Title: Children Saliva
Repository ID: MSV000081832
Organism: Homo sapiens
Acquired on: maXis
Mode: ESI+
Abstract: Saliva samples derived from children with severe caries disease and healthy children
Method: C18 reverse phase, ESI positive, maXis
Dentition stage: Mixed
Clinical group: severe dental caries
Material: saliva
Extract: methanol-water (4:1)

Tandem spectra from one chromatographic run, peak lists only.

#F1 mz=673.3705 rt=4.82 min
strong (>30%): 207.0991
medium (5-30%): 651.0844 265.0286 516.0457 177.0922 359.2104 359.9831 507.7369 147.0248 425.8364

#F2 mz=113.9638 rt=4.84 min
strong (>30%): 113.9631
medium (5-30%): 83.0599 98.0657 103.0080
weak (<5%): 90.9479

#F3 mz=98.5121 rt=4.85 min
strong (>30%): 87.0037 77.9987 86.0080
medium (5-30%): 82.9983 81.9371

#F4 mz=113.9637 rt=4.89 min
strong (>30%): 113.9632 114.0930
medium (5-30%): 114.0721 113.0724

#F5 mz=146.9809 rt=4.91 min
strong (>30%): 146.9801 106.0013
medium (5-30%): 105.0090 130.0114 124.0132

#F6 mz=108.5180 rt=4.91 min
strong (>30%): 87.0016 89.0064 90.9443

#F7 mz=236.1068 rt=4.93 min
strong (>30%): 216.0875 225.1019 165.0961 234.1019 232.0306 194.9657 207.0540 149.0256 147.0305 135.0794

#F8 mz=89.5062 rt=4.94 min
strong (>30%): 87.0024
medium (5-30%): 87.1775 78.0049

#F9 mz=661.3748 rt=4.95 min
strong (>30%): 315.1775 283.1510 207.0989 177.0888
medium (5-30%): 284.1526 208.1005 316.1797
weak (<5%): 253.1409 301.1645 239.1274

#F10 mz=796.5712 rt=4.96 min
strong (>30%): 376.2619 422.3173 421.3155
medium (5-30%): 371.9677 515.0977 646.8151 731.9225 716.5739 653.3016 462.1944

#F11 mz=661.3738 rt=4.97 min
strong (>30%): 315.1776 283.1505 207.0986
medium (5-30%): 177.0880 316.1804 284.1517
weak (<5%): 629.3423 301.1620 253.1403 208.1007

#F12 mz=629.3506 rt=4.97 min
strong (>30%): 207.0982 283.1526 177.0921 595.5739 315.1749 588.9724 283.1307
medium (5-30%): 283.0811 574.1408 343.0967

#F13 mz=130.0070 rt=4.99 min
strong (>30%): 130.0073
medium (5-30%): 111.0817 121.0158 122.0203 78.9947 110.0190

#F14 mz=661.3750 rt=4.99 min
strong (>30%): 283.1511 207.0981 315.1759 177.0884
medium (5-30%): 119.0834 253.1378 559.9656 178.0906 239.0509 208.1156

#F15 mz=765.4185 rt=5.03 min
strong (>30%): 283.1510 359.2049 207.0961 329.1976 177.0832 521.2592 253.1401 360.1956
medium (5-30%): 703.3846 327.2732

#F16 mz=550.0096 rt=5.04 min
strong (>30%): 526.9944 115.9584 527.4964
medium (5-30%): 538.4984 526.0055 508.9816 517.9947 133.9683 475.7386 221.1331

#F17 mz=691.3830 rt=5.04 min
strong (>30%): 283.1509 207.0979 345.1876 177.0898 315.1794
medium (5-30%): 253.1431 284.1534 316.1757 660.3503 359.2166

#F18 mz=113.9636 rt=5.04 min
strong (>30%): 113.9640
medium (5-30%): 90.9393

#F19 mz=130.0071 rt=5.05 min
strong (>30%): 130.0064 88.9828 88.9939
medium (5-30%): 116.9491 97.0017

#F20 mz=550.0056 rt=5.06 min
strong (>30%): 526.9938 538.5038 527.5020
medium (5-30%): 115.9621 526.0134 133.9688 371.0999 305.2584 299.2516 536.9945

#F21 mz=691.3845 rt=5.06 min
strong (>30%): 207.0990 283.1553 315.1802 345.1886 177.0907
medium (5-30%): 301.1608 316.1884 313.1646 284.1563 208.1016

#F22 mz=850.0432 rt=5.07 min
strong (>30%): 807.9972 850.0498
medium (5-30%): 299.9213 247.9505 675.9760 320.9113 808.9987 242.9202 388.9812 693.9853

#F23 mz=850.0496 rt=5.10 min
strong (>30%): 808.0062 850.0463
medium (5-30%): 236.9567 809.0037 664.9687 675.9707 250.9156 847.7131 694.0016 191.1409

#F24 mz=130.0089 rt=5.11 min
strong (>30%): 130.0082 88.9850 87.0056 110.0158 116.9676
medium (5-30%): 86.0210 106.9970 80.0745

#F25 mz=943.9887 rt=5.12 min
strong (>30%): 943.9926
medium (5-30%): 459.9919 494.7764 195.1760 550.8247 594.9570 277.0971 903.2487 661.0953 767.5582

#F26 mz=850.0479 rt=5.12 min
strong (>30%): 808.0046
medium (5-30%): 850.0519 675.9957 523.7222 262.9691 227.9273 564.9348 226.1042 319.9330 229.9230

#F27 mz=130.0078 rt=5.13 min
strong (>30%): 130.0089
medium (5-30%): 88.9757 88.9070 100.0423 113.9631 102.0109

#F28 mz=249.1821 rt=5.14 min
strong (>30%): 249.1849
medium (5-30%): 226.9199 133.9689 208.9374 224.9283 245.9820 245.9595 137.0636 244.1020

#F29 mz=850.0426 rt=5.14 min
strong (>30%): 807.9935 850.0492
medium (5-30%): 809.0004 543.9603 719.0356 827.9121 676.9681 95.0841 177.0866 348.9724

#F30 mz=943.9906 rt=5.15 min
strong (>30%): 943.9810
medium (5-30%): 651.3264 852.4077 757.8137 520.1962 917.5040 267.1147 442.8928 902.2503 276.0320

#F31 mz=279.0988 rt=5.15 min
strong (>30%): 279.0988
weak (<5%): 125.0199 159.0439 254.9146 239.0042 163.1520 263.2071 165.1664 214.9580 149.0963

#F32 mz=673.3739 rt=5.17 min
strong (>30%): 359.2018 207.0993 283.1509 177.0881 673.3736
medium (5-30%): 360.2070 178.0913 208.1035 437.1904 377.2145

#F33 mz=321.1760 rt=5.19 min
strong (>30%): 279.0986
medium (5-30%): 177.0853 159.0258 249.0361 208.1038 116.9671 211.9496 125.0481 284.0715 281.1063

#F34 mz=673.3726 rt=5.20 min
strong (>30%): 207.0991 283.1474 359.2026 177.0886
medium (5-30%): 673.3798 360.2088 377.2063 361.2114 333.2191 208.1031

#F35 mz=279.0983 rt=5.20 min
strong (>30%): 279.1003
medium (5-30%): 195.9138 255.0406 137.0136 215.0959 221.9413 137.1414 235.1420 263.2052 277.1722

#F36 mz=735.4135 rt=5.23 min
strong (>30%): 207.0973 703.3743 359.2011 283.1492 177.0866 329.1947 673.3698
medium (5-30%): 360.1988 704.3712 253.1414

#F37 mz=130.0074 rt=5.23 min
strong (>30%): 130.0077
medium (5-30%): 83.0839 88.9831

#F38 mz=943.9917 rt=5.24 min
strong (>30%): 943.9899
medium (5-30%): 375.2773 805.4384 570.2957 604.9293 207.0923 788.8773 749.4591 756.9288 316.8840

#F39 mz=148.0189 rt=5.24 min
strong (>30%): 123.9624 105.9531

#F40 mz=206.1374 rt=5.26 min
strong (>30%): 206.1366 188.1278 186.9625
medium (5-30%): 184.9626 182.0497 194.9805

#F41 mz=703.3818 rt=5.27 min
strong (>30%): 207.0990
medium (5-30%): 177.0890 283.1505 177.1276 434.0743 532.0604 221.1552 664.0715 703.3769 359.1484

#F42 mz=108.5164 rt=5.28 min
strong (>30%): 98.5121
medium (5-30%): 106.5398 98.0164
weak (<5%): 90.9051

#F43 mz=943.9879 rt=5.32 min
strong (>30%): 128.1510 426.9811 569.9255 591.0604 704.4059 379.0988 824.3617 836.9638 264.9534 558.2148

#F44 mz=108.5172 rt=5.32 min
strong (>30%): 98.5120 89.5063
medium (5-30%): 81.9407 103.6042
weak (<5%): 97.8542

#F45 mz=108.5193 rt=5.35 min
strong (>30%): 87.0038 90.9033
medium (5-30%): 77.9934

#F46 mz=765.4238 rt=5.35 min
strong (>30%): 326.2684 283.1529 207.0980 341.2947 637.3883 133.9719 734.3979 418.9252
medium (5-30%): 470.1840 674.3682

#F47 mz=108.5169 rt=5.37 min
strong (>30%): 87.0029 99.9483 97.9534
medium (5-30%): 98.0209

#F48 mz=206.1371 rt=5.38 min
strong (>30%): 206.1388
medium (5-30%): 184.9663 113.0566 188.1283 111.9559 182.9547 171.0062 95.0500 135.0777 125.9898

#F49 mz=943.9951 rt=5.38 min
strong (>30%): 943.9923
medium (5-30%): 805.9279 734.3654 438.0319 903.9670 605.6819 496.9312 639.5262 661.2266 486.9888

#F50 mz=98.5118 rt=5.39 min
strong (>30%): 87.0041 90.0078 78.0034
medium (5-30%): 76.9963 90.9490 88.0408

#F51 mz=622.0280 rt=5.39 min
strong (>30%): 622.0323
medium (5-30%): 540.0122 475.9909
weak (<5%): 331.9569 393.9796 413.9988 540.9948 477.9948 164.1233 269.1102

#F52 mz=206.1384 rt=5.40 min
strong (>30%): 171.1218 142.9726 198.0450 118.9487 173.0263

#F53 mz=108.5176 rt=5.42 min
strong (>30%): 98.5117 89.5090
medium (5-30%): 82.9975 87.0037 77.9989
weak (<5%): 97.5159

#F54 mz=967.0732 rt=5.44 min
strong (>30%): 922.0051
medium (5-30%): 923.0452 923.0033
weak (<5%): 340.9229 789.9789 395.0144 677.9736 790.9771 618.0954 362.8850

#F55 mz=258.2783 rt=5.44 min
strong (>30%): 258.2778
medium (5-30%): 256.3002 89.0612 83.0831 207.0981 194.9987 237.1334 211.0946 194.8647
weak (<5%): 239.9927

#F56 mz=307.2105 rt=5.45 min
strong (>30%): 286.1080 307.2120 305.2491 268.0987 227.0735 263.0939
medium (5-30%): 305.3130 266.1112 225.0293 254.8918

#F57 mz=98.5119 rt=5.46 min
strong (>30%): 87.0052 96.0062
medium (5-30%): 88.0125

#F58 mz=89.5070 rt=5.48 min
strong (>30%): 87.0030
medium (5-30%): 86.0055 77.9970

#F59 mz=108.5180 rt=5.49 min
strong (>30%): 98.5130 89.5051
medium (5-30%): 98.0152 97.5139 88.5083
weak (<5%): 99.9774 99.4248

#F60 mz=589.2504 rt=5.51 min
strong (>30%): 499.2082 589.2479 331.0194 500.2169 332.0247 313.0114
medium (5-30%): 571.2455 407.1225 315.2195 485.0113
